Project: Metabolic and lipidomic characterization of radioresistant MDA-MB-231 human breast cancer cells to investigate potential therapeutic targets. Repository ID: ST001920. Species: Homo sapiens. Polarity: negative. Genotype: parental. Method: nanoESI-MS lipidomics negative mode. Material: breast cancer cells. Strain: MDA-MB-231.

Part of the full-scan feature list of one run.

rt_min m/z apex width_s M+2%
1.38 566.7 4.4e3 3 -
1.38 540.2 3.7e3 9 -
1.38 809.4 3.5e3 14 -
1.38 598.0 2.9e3 8 -
1.38 862.7 2.8e3 1 -
1.38 721.6 2.7e3 5 -
1.38 1038.5 2.4e3 6 -
1.38 774.5 2.4e3 3 -
1.38 775.6 3.2e3 11 -
1.38 640.1 2.5e3 12 -
1.39 568.1 5.9e3 6 -
1.39 863.6 5.8e3 2 -
1.39 595.0 4.8e3 3 -
1.39 818.5 4.7e3 5 -
1.39 774.8 3.2e3 1 -
1.39 766.6 2.4e3 5 -
1.39 559.8 4.2e3 5 -
1.39 610.8 6.0e3 12 -
1.39 807.9 5.0e3 15 -
1.39 567.0 4.5e3 3 -
1.39 595.7 3.5e3 3 -
1.39 1065.3 2.9e3 3 -
1.39 883.5 2.6e3 5 -
1.39 637.3 2.3e3 4 -
1.39 634.4 2.2e3 2 -
1.39 539.1 6.2e3 11 -
1.39 761.3 5.7e3 21 -
1.39 748.6 4.9e3 5 -
1.39 606.9 4.2e3 9 -
1.39 761.1 3.9e3 1 -
1.39 607.5 3.8e3 5 -
1.39 790.5 3.7e3 7 -
1.39 576.3 3.1e3 1 -
1.39 809.9 2.9e3 2 -
1.39 821.5 2.4e3 5 -
1.39 1034.7 2.2e3 7 -
1.39 648.1 2.2e3 1 -
1.39 582.5 5.5e3 3 -
1.39 785.2 5.4e3 5 -
1.39 567.6 3.4e3 4 -
1.39 818.5 3.4e3 2 -
1.39 634.1 2.9e3 4 -
1.39 507.1 2.7e3 9 -
1.39 836.2 2.6e3 2 -
1.39 820.5 2.3e3 6 -
1.40 510.1 3.9e3 6 -
1.40 558.0 3.1e3 4 -
1.40 831.5 3.0e3 3 -
1.40 630.8 2.8e3 5 -
1.40 1041.0 2.3e3 4 -
1.40 863.6 5.5e3 2 -
1.40 836.6 4.7e3 7 -
1.40 579.1 3.1e3 11 -
1.40 722.6 2.8e3 7 -
1.40 640.0 2.5e3 14 -
1.40 511.1 6.1e3 8 -
1.40 588.7 4.4e3 8 -
1.40 597.2 3.9e3 6 -
1.40 549.9 3.0e3 2 -
1.40 1065.6 2.5e3 10 -
1.40 623.0 2.3e3 4 -
1.40 890.6 2.2e3 12 -
1.40 759.7 5.6e3 7 -
1.40 550.4 3.1e3 4 -
1.40 721.6 2.3e3 1 -
1.41 835.6 6.1e3 7 -
1.41 592.2 4.4e3 8 -
1.41 837.7 2.6e3 3 -
1.41 632.6 2.4e3 6 -
1.41 1037.5 2.3e3 9 -
1.41 789.1 5.1e3 11 -
1.41 612.0 4.7e3 11 -
1.41 537.8 4.3e3 1 -
1.41 783.6 3.5e3 4 -
1.41 634.8 2.4e3 8 -
1.41 883.7 2.2e3 1 -
1.41 624.2 2.2e3 10 -
1.41 587.9 5.9e3 8 -
1.41 510.9 5.4e3 4 -
1.41 580.5 4.5e3 22 -
1.41 864.6 3.6e3 3 -
1.41 577.7 3.0e3 2 -
1.41 838.5 2.3e3 6 -
1.41 590.9 3.2e3 6 -
1.41 1061.7 2.8e3 4 -
1.41 749.6 2.8e3 10 -
1.41 1041.6 2.7e3 12 -
1.41 718.9 2.6e3 1 -
1.41 1067.1 2.6e3 11 -
1.41 816.6 2.5e3 7 -
1.41 556.3 2.8e3 4 -
1.41 1014.7 2.8e3 4 -
1.41 630.8 2.7e3 6 -
1.41 1012.5 2.6e3 10 -
1.41 1063.6 2.5e3 5 -
1.41 619.3 2.3e3 9 -
1.42 805.7 3.8e3 3 -
1.42 864.6 3.3e3 5 -
1.42 776.8 2.8e3 1 -
1.42 807.1 2.7e3 2 -
1.42 577.4 2.7e3 3 -
1.42 1039.5 2.5e3 3 -
1.42 612.2 5.0e3 14 -
1.42 810.4 3.6e3 11 -
1.42 819.5 3.3e3 10 -
1.42 858.7 2.5e3 1 -
1.42 568.2 5.6e3 4 -
1.42 534.4 5.2e3 1 -
1.42 567.1 4.6e3 7 -
1.42 510.3 3.6e3 2 -
1.42 790.6 4.6e3 1 -
1.42 758.3 4.3e3 5 -
1.42 844.5 3.0e3 3 -
1.42 1014.5 2.6e3 9 -
1.42 484.3 2.3e3 6 -
1.42 552.2 3.5e3 13 -
1.42 606.3 3.4e3 8 -
1.42 1064.7 2.9e3 4 -
1.42 549.1 2.7e3 9 -
1.43 578.1 5.3e3 14 -
1.43 590.3 4.0e3 9 -
1.43 581.3 3.7e3 7 -
1.43 836.9 3.1e3 1 -
1.43 618.1 3.0e3 7 -
1.43 600.1 2.8e3 10 -
1.43 746.6 2.5e3 8 -
1.43 582.2 5.9e3 5 -
1.43 818.5 4.3e3 3 -
1.43 595.4 4.2e3 2 -
1.43 557.3 3.4e3 1 -
1.43 614.3 2.7e3 1 -
1.43 883.6 2.6e3 2 -
1.43 766.6 2.6e3 3 -
1.43 777.5 2.3e3 4 -
1.43 631.5 2.2e3 3 -
1.43 863.6 6.1e3 3 -
1.43 607.0 5.0e3 5 -
1.43 559.9 4.8e3 4 -
1.43 607.8 4.5e3 7 -
1.43 590.6 2.9e3 4 -
1.43 569.2 2.6e3 7 -
1.43 580.0 3.1e3 2 -
1.44 613.1 4.7e3 3 -
1.44 789.9 3.1e3 1 -
1.44 1040.6 3.0e3 9 -
1.44 632.1 2.9e3 4 -
1.44 595.1 5.3e3 14 -
1.44 593.1 3.3e3 6 -
1.44 748.3 3.3e3 1 -
1.44 776.6 3.2e3 6 -
1.44 804.5 2.4e3 7 -
1.44 507.3 2.2e3 2 -
1.44 616.4 4.1e3 1 -
1.44 631.0 3.5e3 7 -
1.44 540.1 3.3e3 8 -
1.44 1086.9 2.7e3 9 -
1.44 601.2 2.2e3 5 -
1.44 599.0 2.2e3 15 -
1.44 615.9 5.2e3 8 -
1.44 748.6 4.7e3 4 -
1.44 597.5 3.3e3 3 -
1.44 775.4 2.8e3 5 -
1.44 508.1 2.8e3 8 -
1.44 757.9 4.0e3 4 -
1.44 889.6 3.5e3 6 -
1.44 615.4 3.4e3 12 -
1.44 576.3 2.9e3 2 -
1.44 784.8 2.8e3 1 -
1.44 811.6 2.5e3 7 -
1.44 641.8 2.2e3 7 -
1.45 609.5 5.1e3 6 -
1.45 885.2 5.0e3 1 -
1.45 610.0 4.8e3 3 -
1.45 576.0 3.6e3 9 -
1.45 819.5 3.1e3 10 -
1.45 1037.8 2.6e3 7 -
1.45 550.1 4.4e3 3 -
1.45 805.5 3.1e3 2 -
1.45 630.9 2.6e3 6 -
1.45 569.4 2.5e3 6 -
1.45 605.8 2.4e3 11 -
1.45 1040.8 2.3e3 3 -
1.45 785.6 6.2e3 1 -
1.45 610.1 5.9e3 15 -
1.45 582.5 4.8e3 1 -
1.45 567.2 4.2e3 8 -
1.45 566.8 3.0e3 1 -
1.45 549.3 2.7e3 7 -
1.45 579.6 2.5e3 12 -
1.45 884.5 2.4e3 4 -
1.45 1065.1 2.3e3 3 -
1.45 534.4 4.7e3 2 -
1.45 746.5 3.1e3 9 -
1.45 599.2 2.5e3 4 -
1.45 831.9 2.4e3 3 -
1.45 812.5 2.2e3 3 -
1.45 608.0 5.1e3 8 -
1.45 818.5 3.9e3 2 -
1.45 594.8 3.6e3 4 -
1.45 810.4 2.9e3 7 -
1.45 568.6 2.8e3 1 -
1.45 1068.8 2.4e3 3 -
1.45 778.6 2.2e3 3 -
1.46 592.2 4.7e3 4 -
1.46 589.0 4.0e3 12 -
1.46 1040.5 3.0e3 6 -
1.46 600.1 3.0e3 13 -
1.46 773.5 2.8e3 11 -
1.46 1068.6 2.6e3 9 -
1.46 1012.8 2.4e3 3 -
1.46 560.3 5.7e3 10 -
1.46 861.6 4.5e3 5 -
1.46 587.6 4.0e3 1 -
1.46 718.7 3.7e3 1 -
1.46 533.2 3.2e3 8 -
1.46 762.1 2.9e3 3 -
1.46 745.6 2.6e3 11 -
1.46 1061.1 2.4e3 3 -
1.46 568.2 5.3e3 5 -
1.46 632.9 3.1e3 5 -
1.46 556.4 2.8e3 4 -
1.46 598.1 2.5e3 6 -
1.46 775.8 2.4e3 2 -
1.46 596.2 5.0e3 9 -
1.46 615.8 4.0e3 1 -
1.46 776.5 3.5e3 8 -
1.46 512.1 2.5e3 5 -
1.46 842.4 2.3e3 6 -
1.46 590.8 2.2e3 2 -
1.47 557.1 5.0e3 7 -
1.47 1062.5 2.9e3 1 -
1.47 1039.3 2.4e3 6 -
1.47 642.1 2.4e3 6 -
1.47 859.6 2.3e3 12 -
1.47 759.7 6.0e3 10 -
1.47 721.5 2.9e3 2 -
1.47 1014.2 2.5e3 6 -
1.47 510.1 3.4e3 7 -
1.47 812.1 2.4e3 11 -
1.47 760.9 5.8e3 3 -
1.47 718.6 4.9e3 7 -
1.47 590.1 3.8e3 3 -
1.47 596.6 3.7e3 1 -
1.47 1012.4 2.9e3 6 -
1.47 862.7 2.9e3 4 -
1.47 626.3 2.4e3 3 -
1.47 834.2 2.2e3 1 -
1.47 599.9 2.2e3 1 -
1.47 595.7 3.8e3 3 -
1.47 632.2 3.1e3 4 -
1.48 597.0 3.3e3 15 -
1.48 593.2 3.0e3 9 -
1.48 569.2 2.3e3 3 -
1.48 539.0 5.8e3 2 -
1.48 558.2 4.6e3 2 -
1.48 614.8 2.3e3 2 -
1.48 566.7 3.6e3 1 -
1.48 718.8 3.0e3 2 -
1.48 591.7 2.9e3 3 -
1.48 811.4 2.7e3 11 -
1.48 721.6 2.3e3 7 -
1.48 658.1 2.2e3 1 -
1.48 776.6 3.6e3 11 -
1.48 510.3 3.5e3 3 -
1.48 508.5 3.3e3 7 -
1.48 722.5 2.6e3 2 -
1.48 791.4 2.4e3 7 -
1.48 835.8 5.5e3 2 -
1.48 748.6 4.7e3 6 -
1.48 759.2 4.0e3 6 -
1.48 889.7 3.3e3 9 -
1.48 616.6 3.2e3 2 -
1.48 622.4 2.3e3 6 -
1.49 582.3 5.9e3 5 -
1.49 886.6 5.6e3 6 -
1.49 818.5 4.1e3 2 -
1.49 806.4 2.9e3 1 -
1.49 534.4 5.8e3 1 -
1.49 538.3 5.3e3 1 -
1.49 816.4 2.5e3 5 -
1.49 622.2 2.4e3 12 -
1.49 863.7 6.3e3 5 -
1.49 610.7 5.9e3 10 -
1.49 568.2 5.5e3 4 -
1.49 592.3 4.6e3 2 -
1.49 583.5 3.7e3 1 -
1.49 533.1 3.5e3 2 -
1.49 648.9 2.4e3 9 -
1.49 913.6 2.3e3 3 -
1.49 538.1 6.2e3 17 -
1.49 606.6 3.7e3 4 -
1.49 506.9 2.6e3 4 -
1.49 634.9 2.2e3 10 -
1.50 835.6 5.7e3 8 -
1.50 612.8 4.3e3 14 -
1.50 550.1 3.8e3 6 -
1.50 597.1 3.3e3 10 -
1.50 540.4 2.7e3 1 -
1.50 816.5 2.2e3 6 -
1.50 590.0 4.2e3 3 -
1.50 580.2 3.8e3 7 -
1.50 557.9 3.6e3 9 -
1.50 792.5 3.0e3 9 -
1.50 631.7 2.4e3 3 -
1.50 766.6 2.4e3 7 -
1.50 595.3 4.9e3 5 -
1.50 832.7 2.3e3 11 -
1.50 846.5 2.2e3 9 -
1.50 534.5 6.2e3 1 -
1.50 887.7 6.0e3 1 -
1.50 861.6 4.7e3 6 -
1.50 790.3 4.1e3 7 -
1.50 642.0 2.6e3 13 -
1.50 626.2 2.5e3 9 -
1.50 758.3 3.9e3 9 -
1.50 633.0 3.2e3 10 -
1.50 1038.2 2.9e3 3 -
1.50 776.8 2.8e3 2 -
1.50 722.5 2.4e3 6 -
1.50 622.9 2.3e3 13 -
1.51 606.6 4.1e3 2 -
1.51 552.2 3.1e3 11 -
1.51 583.0 6.1e3 9 -
1.51 784.2 4.0e3 14 -
1.51 835.1 3.4e3 1 -
1.51 577.1 3.4e3 3 -
1.51 864.7 3.3e3 2 -
1.51 805.5 3.3e3 6 -
1.51 614.1 3.1e3 5 -
1.51 618.1 3.1e3 6 -
1.51 582.7 6.0e3 16 -
1.51 609.7 5.0e3 7 -
1.51 1012.4 2.4e3 2 -
1.51 775.8 2.4e3 1 -
1.51 857.7 2.2e3 3 -
1.51 1041.9 2.2e3 12 -
1.51 626.2 2.2e3 9 -
1.51 748.6 5.6e3 6 -
1.51 567.8 3.3e3 2 -
1.51 589.7 2.7e3 1 -
1.51 624.2 2.4e3 7 -
1.51 580.8 2.4e3 6 -
1.51 553.1 2.3e3 7 -
1.51 750.5 2.3e3 3 -
1.51 789.4 5.5e3 7 -
1.51 557.0 4.6e3 9 -
1.51 559.5 4.4e3 2 -
1.51 864.6 4.2e3 6 -
1.51 592.3 3.7e3 1 -
1.51 810.0 3.3e3 3 -
1.51 549.2 2.7e3 8 -
1.51 598.0 2.5e3 11 -
1.52 775.6 3.7e3 6 -
1.52 1066.9 2.8e3 2 -
1.52 777.4 2.5e3 3 -
1.52 648.4 2.4e3 4 -
1.52 510.3 4.4e3 7 -
1.52 559.8 4.3e3 11 -
1.52 719.6 3.4e3 11 -
1.52 886.2 2.8e3 1 -
1.52 614.5 2.5e3 2 -
1.52 579.9 2.3e3 2 -
1.52 789.3 4.6e3 1 -
1.52 834.7 3.4e3 5 -
1.52 837.6 3.0e3 7 -
1.52 512.3 2.6e3 4 -
1.52 804.4 2.5e3 3 -
1.52 773.8 2.4e3 3 -
1.52 596.2 5.4e3 8 -
1.52 510.1 4.0e3 1 -
1.52 556.7 4.0e3 8 -
1.52 833.4 3.5e3 1 -
1.52 809.5 3.3e3 17 -
1.52 805.9 2.4e3 6 -
1.53 568.2 5.5e3 5 -
1.53 592.0 4.0e3 1 -
1.53 746.7 2.8e3 4 -
1.53 538.8 5.8e3 3 -
1.53 587.7 5.2e3 8 -
1.53 807.6 4.9e3 1 -
1.53 640.0 3.2e3 12 -
1.53 533.1 3.1e3 7 -
1.53 844.5 2.4e3 7 -
1.53 621.2 2.2e3 5 -
1.53 608.3 5.4e3 7 -
1.53 774.6 3.3e3 4 -
1.53 579.2 3.2e3 5 -
1.53 807.0 2.7e3 1 -
1.53 835.2 2.6e3 2 -
1.53 552.5 2.5e3 3 -
1.53 539.3 5.8e3 2 -
1.53 511.1 5.7e3 6 -
1.53 835.6 5.5e3 8 -
1.53 591.1 4.0e3 10 -
1.53 759.1 3.7e3 8 -
1.53 590.4 3.3e3 1 -
1.53 580.3 3.2e3 3 -
1.53 1067.6 2.8e3 2 -
1.53 1042.0 2.5e3 2 -
1.53 1084.6 2.5e3 2 -
